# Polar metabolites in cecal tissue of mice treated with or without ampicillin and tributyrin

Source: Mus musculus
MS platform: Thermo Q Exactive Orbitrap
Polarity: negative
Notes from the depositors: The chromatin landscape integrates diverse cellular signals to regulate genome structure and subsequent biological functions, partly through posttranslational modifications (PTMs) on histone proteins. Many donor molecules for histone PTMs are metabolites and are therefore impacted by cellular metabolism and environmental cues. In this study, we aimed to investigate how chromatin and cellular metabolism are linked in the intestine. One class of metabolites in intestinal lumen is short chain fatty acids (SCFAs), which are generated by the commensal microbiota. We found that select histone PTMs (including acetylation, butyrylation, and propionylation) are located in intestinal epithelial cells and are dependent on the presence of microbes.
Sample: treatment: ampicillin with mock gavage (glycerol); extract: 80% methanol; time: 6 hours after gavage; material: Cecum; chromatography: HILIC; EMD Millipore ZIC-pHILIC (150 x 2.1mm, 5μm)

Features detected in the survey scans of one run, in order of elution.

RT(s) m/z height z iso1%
87 145.052 4.1e5 - -
87 132.057 4.0e5 - -
87 61.008 1.5e5 - -
87 135.068 6.0e4 - -
87 121.041 5.1e4 - -
87 97.005 4.8e4 - -
91 116.934 5.8e4 - -
93 101.036 4.5e4 - -
95 110.036 4.4e5 - -
95 132.057 3.4e5 - -
95 131.036 1.8e5 - -
95 121.052 1.8e5 - -
95 60.977 1.6e5 - -
95 159.068 1.3e5 - -
95 108.057 1.2e5 - -
95 108.020 1.1e5 - -
95 96.057 1.0e5 - -
95 163.063 9.9e4 - -
95 86.025 9.7e4 - -
95 90.010 7.9e4 - -
95 93.010 5.9e4 - -
95 162.079 4.7e4 - -
97 122.036 9.6e4 - -
97 144.057 6.2e4 - -
97 60.931 5.4e4 - -
99 170.021 1.9e5 - -
99 60.978 6.8e4 - -
103 102.056 2.1e5 - -
105 61.008 1.5e5 - -
107 110.036 3.8e5 - -
107 92.026 3.7e5 - -
107 91.030 3.1e5 - -
107 136.052 1.7e5 - -
107 118.041 1.7e5 - -
107 69.009 1.5e5 - -
107 131.036 1.3e5 - -
107 186.079 1.0e5 - -
107 93.009 8.6e4 - -
107 173.083 8.2e4 - -
107 81.046 8.2e4 - -
107 90.010 7.5e4 - -
107 137.036 7.4e4 - -
107 94.005 6.2e4 - -
107 177.078 5.3e4 - -
107 198.079 5.2e4 - -
107 104.026 5.1e4 - -
107 150.031 4.5e4 - -
109 134.895 1.1e5 - -
113 705.487 4.8e5 1 50
113 779.559 4.4e5 1 62
113 479.356 3.4e5 - -
113 763.565 2.8e5 1 35
113 759.535 2.3e5 1 63
113 493.371 1.8e5 - -
113 765.580 1.7e5 - -
113 507.370 1.4e5 - -
113 711.499 1.4e5 - -
113 498.931 1.4e5 - -
113 804.557 1.3e5 - -
113 833.535 1.3e5 - -
113 511.309 1.1e5 - -
113 739.527 6.9e4 - -
114 93.009 6.9e4 - -
114 60.979 6.7e4 - -
114 381.246 6.5e4 - -
114 110.025 6.0e4 - -
115 685.482 3.5e5 1 54
115 715.528 2.5e5 1 39
115 657.487 2.1e5 - -
115 527.305 2.0e5 - -
115 802.540 1.3e5 - -
115 806.572 1.1e5 - -
115 792.554 9.9e4 - -
115 779.598 9.6e4 - -
115 669.297 9.4e4 - -
115 816.553 8.7e4 - -
116 317.140 4.5e4 - -
116 713.513 4.4e5 1 54
116 847.547 2.9e5 - -
116 672.469 2.6e5 - -
116 749.589 2.4e5 - -
116 750.589 2.1e5 - -
116 505.317 1.9e5 - -
116 770.536 1.9e5 - -
116 805.506 1.5e5 - -
116 505.335 1.5e5 - -
116 449.273 1.4e5 - -
116 661.556 1.0e5 - -
118 367.231 1.5e5 1 25
118 383.353 5.4e4 - -
118 493.299 4.4e5 1 36
118 482.303 4.2e5 - -
118 505.300 3.2e5 1 31
118 767.487 2.9e5 - -
118 477.286 2.7e5 - -
118 645.562 2.5e5 - -
118 794.537 2.1e5 - -
118 493.499 2.0e5 - -
118 513.310 1.3e5 - -
118 535.547 1.3e5 - -
118 721.578 1.2e5 - -
118 647.465 1.1e5 - -
118 557.336 8.5e4 - -
120 281.159 8.0e4 - -
120 381.337 7.7e4 - -
120 249.150 5.9e4 - -
120 827.477 3.8e5 - -
120 713.269 2.3e5 - -
120 451.453 2.2e5 - -
120 485.281 1.6e5 - -
120 631.546 1.3e5 - -
122 315.137 1.8e5 - -
122 91.022 1.8e5 - -
122 342.199 8.7e4 - -
122 239.067 5.9e4 - -
122 665.392 2.1e5 - -
122 529.305 1.8e5 - -
123 165.041 4.7e5 - -
123 120.057 2.4e5 - -
123 133.052 2.3e5 - -
123 159.068 1.8e5 - -
123 130.041 1.6e5 - -
123 134.072 1.6e5 - -
123 107.025 1.5e5 - -
123 171.068 1.4e5 - -
123 61.008 1.3e5 - -
123 131.036 1.2e5 - -
123 332.675 1.0e5 - -
123 95.952 7.3e4 - -
124 651.340 4.4e5 - -
124 663.521 4.0e5 1 30
124 443.247 3.0e5 - -
124 605.355 2.9e5 - -
124 447.065 2.7e5 1 42
124 847.445 2.1e5 - -
124 777.480 2.0e5 - -
124 637.505 1.9e5 - -
124 738.521 1.4e5 - -
124 511.346 1.4e5 - -
124 639.521 1.3e5 - -
124 679.516 1.2e5 - -
124 677.500 1.1e5 - -
124 635.292 1.0e5 - -
124 463.012 9.7e4 - -
125 353.216 2.8e5 - -
125 96.960 2.7e5 - -
125 209.085 2.5e5 - -
125 337.205 2.2e5 - -
125 313.079 1.9e5 - -
125 237.117 1.6e5 - -
125 397.226 1.6e5 - -
125 79.956 1.3e5 - -
125 307.195 1.1e5 - -
125 381.232 1.0e5 - -
125 323.190 9.4e4 - -
125 299.109 9.1e4 - -
125 848.599 4.3e5 - -
125 661.505 3.2e5 1 58
125 483.316 2.8e5 - -
125 778.513 2.7e5 - -
125 597.272 2.4e5 - -
125 665.537 2.1e5 - -
125 497.332 1.9e5 - -
125 495.279 1.9e5 - -
125 795.627 1.7e5 1 59
125 671.419 1.7e5 - -
125 498.969 1.6e5 - -
125 525.326 1.5e5 - -
125 523.310 1.5e5 - -
125 472.347 1.4e5 - -
125 695.512 1.4e5 - -
125 536.504 1.3e5 - -
125 714.273 9.5e4 - -
125 635.490 7.9e4 - -
127 335.190 3.6e5 - -
127 183.012 3.5e5 - -
127 388.253 3.3e5 1 30
127 309.280 3.0e5 1 27
127 303.200 2.9e5 - -
127 79.957 2.7e5 - -
127 390.268 2.7e5 - -
127 347.023 2.6e5 - -
127 386.237 2.5e5 - -
127 321.211 2.2e5 - -
127 332.174 2.2e5 - -
127 306.252 2.1e5 - -
127 363.018 2.0e5 - -
127 337.184 1.9e5 - -
127 197.028 1.7e5 - -
127 418.317 1.6e5 - -
127 417.211 1.6e5 - -
127 357.301 1.5e5 - -
127 327.164 1.3e5 - -
127 410.237 1.3e5 - -
127 242.176 1.1e5 - -
127 355.195 1.0e5 - -
127 295.158 1.0e5 - -
127 263.132 9.4e4 - -
127 336.327 8.5e4 - -
127 170.997 8.3e4 - -
127 423.275 7.9e4 - -
127 96.958 7.2e4 - -
127 166.041 6.5e4 - -
127 714.453 4.9e5 1 62
127 462.326 4.6e5 - -
127 457.226 4.1e5 - -
127 655.150 3.6e5 - -
127 671.144 3.6e5 - -
127 446.332 3.4e5 - -
127 511.273 2.6e5 - -
127 735.981 2.1e5 - -
127 459.327 2.0e5 - -
127 668.395 1.9e5 - -
127 582.511 1.9e5 - -
127 591.262 1.8e5 - -
127 562.357 1.8e5 - -
127 811.625 1.7e5 - -
127 747.981 1.3e5 - -
127 697.433 1.2e5 - -
127 473.400 8.6e4 - -
129 311.296 4.3e5 1 35
129 437.267 4.0e5 - -
129 307.264 3.1e5 - -
129 251.096 2.7e5 - -
129 431.338 2.1e5 - -
129 401.291 2.0e5 - -
129 252.073 2.0e5 - -
129 378.284 1.9e5 - -
129 399.275 1.8e5 - -
129 91.022 1.8e5 - -
129 341.179 1.5e5 - -
129 435.251 1.1e5 - -
129 205.160 1.1e5 - -
129 367.285 1.1e5 - -
129 391.290 8.1e4 - -
129 509.268 4.9e5 - -
129 759.519 4.7e5 - -
129 657.508 4.1e5 - -
129 459.252 3.8e5 - -
129 534.283 3.7e5 - -
129 678.486 2.9e5 - -
129 603.391 2.6e5 - -
129 475.343 2.3e5 - -
129 569.171 2.0e5 - -
129 499.364 1.8e5 - -
129 499.310 1.7e5 - -
129 520.341 1.6e5 - -
129 669.398 1.6e5 - -
129 457.317 1.3e5 - -
130 417.286 4.1e5 - -
130 244.101 3.8e5 - -
130 249.153 2.9e5 - -
130 267.233 2.0e5 - -
130 413.197 1.9e5 - -
130 275.143 1.8e5 - -
130 325.238 1.8e5 - -
130 295.264 1.4e5 - -
130 354.247 1.4e5 - -
130 91.040 1.2e5 - -
130 233.155 1.1e5 - -
130 246.117 1.0e5 - -
130 67.176 8.1e4 - -
130 133.066 6.7e4 - -
131 556.304 4.8e5 - -
131 695.464 4.6e5 1 50
131 723.981 4.5e5 - -
131 492.310 4.5e5 - -
131 477.344 4.2e5 - -
131 654.486 3.5e5 - -
131 530.289 3.3e5 - -
131 554.290 3.3e5 - -
131 616.399 3.2e5 1 60
131 559.473 3.2e5 - -
131 627.154 3.1e5 - -
131 557.457 2.9e5 - -
131 572.373 2.9e5 - -
131 808.587 2.5e5 - -
131 768.493 2.5e5 - -
131 725.601 2.2e5 - -
131 520.306 1.8e5 - -
131 599.526 1.6e5 - -
131 511.325 1.4e5 - -
131 446.150 1.4e5 - -
132 128.010 4.4e5 - -
132 390.286 4.2e5 - -
132 271.228 4.1e5 - -
132 99.020 2.8e5 - -
132 239.129 2.4e5 - -
132 240.059 2.4e5 - -
132 277.144 2.4e5 - -
132 389.291 1.9e5 - -
132 371.280 1.6e5 - -
132 269.131 1.3e5 - -
132 343.228 1.3e5 - -
132 406.315 1.0e5 - -
132 325.275 8.7e4 - -
132 415.270 7.4e4 - -
132 187.098 5.4e4 - -
132 345.243 5.1e4 - -
132 583.495 4.2e5 - -
132 761.496 3.9e5 - -
132 526.258 3.7e5 - -
132 449.151 3.5e5 - -
132 669.438 3.3e5 - -
132 780.555 3.3e5 - -
132 781.594 3.2e5 - -
132 874.559 3.0e5 - -
132 508.304 2.8e5 - -
132 836.581 2.7e5 - -
132 839.601 2.4e5 - -
132 758.511 2.3e5 - -
132 539.505 1.7e5 - -
132 538.351 1.4e5 - -
132 450.269 1.4e5 - -
132 571.494 1.1e5 - -
134 419.302 4.0e5 1 24
134 170.021 2.8e5 - -
134 241.057 1.9e5 - -
134 431.184 1.5e5 - -
134 235.137 9.9e4 - -
134 422.257 9.1e4 - -
134 431.265 8.2e4 - -
134 321.244 6.3e4 - -
134 299.223 6.1e4 - -
134 814.536 4.0e5 - -
134 732.497 4.0e5 - -
134 510.319 3.2e5 - -
134 714.543 2.0e5 - -
134 834.566 1.6e5 - -
134 711.478 1.6e5 - -
136 293.212 3.9e5 - -
136 251.202 2.1e5 - -
136 300.263 8.6e4 - -
136 239.202 8.4e4 - -
136 114.936 8.2e4 - -
136 418.289 8.1e4 - -
136 361.260 6.5e4 - -
136 249.186 4.7e4 - -
136 557.479 4.8e5 - -
136 838.597 4.3e5 - -
136 710.514 2.8e5 - -
136 692.466 2.1e5 - -
136 781.559 1.9e5 - -
137 269.212 4.8e5 - -
137 319.228 2.0e5 - -
137 225.025 9.9e4 - -
137 286.185 9.7e4 - -
137 267.197 6.4e4 - -
138 840.538 4.0e5 1 47
138 734.477 2.7e5 - -
138 557.282 2.1e5 - -
138 782.533 2.0e5 - -
138 784.586 1.1e5 - -
139 269.139 4.1e5 1 18
139 225.186 2.6e5 1 21
139 213.186 1.4e5 - -
139 235.170 1.3e5 - -
139 294.216 8.7e4 - -
139 243.197 7.2e4 - -
139 309.207 6.7e4 - -
139 233.432 4.6e4 - -
139 198.078 4.5e4 - -
139 786.566 3.0e5 1 49
139 817.543 2.6e5 - -
139 816.613 1.7e5 1 52
139 808.550 1.7e5 - -
139 729.529 1.2e5 - -
139 823.534 1.1e5 - -
141 299.259 4.8e5 - -
141 223.170 3.7e5 1 13
141 257.176 2.3e5 - -
141 241.039 2.1e5 - -
141 241.181 2.0e5 1 19
141 114.020 9.4e4 - -
141 220.084 9.2e4 - -
141 113.061 7.9e4 - -
141 270.216 7.0e4 - -
141 172.063 6.3e4 - -
141 221.155 6.0e4 - -
141 113.036 5.3e4 - -
141 816.577 4.2e5 - -
141 812.581 3.8e5 1 61
141 756.555 3.3e5 1 55
141 790.598 3.3e5 - -
141 814.596 2.2e5 - -
141 688.493 2.2e5 - -
141 841.578 1.7e5 - -
141 858.619 1.5e5 - -
141 799.534 1.5e5 - -
141 466.227 4.8e4 - -
143 211.046 1.7e5 - -
143 99.045 1.6e5 - -
143 60.977 1.0e5 - -
143 299.202 8.9e4 - -
143 179.071 5.0e4 - -
143 788.581 4.5e5 1 45
143 531.273 3.3e5 1 27
143 511.305 2.9e5 - -
143 849.605 1.9e5 - -
143 758.570 1.6e5 - -
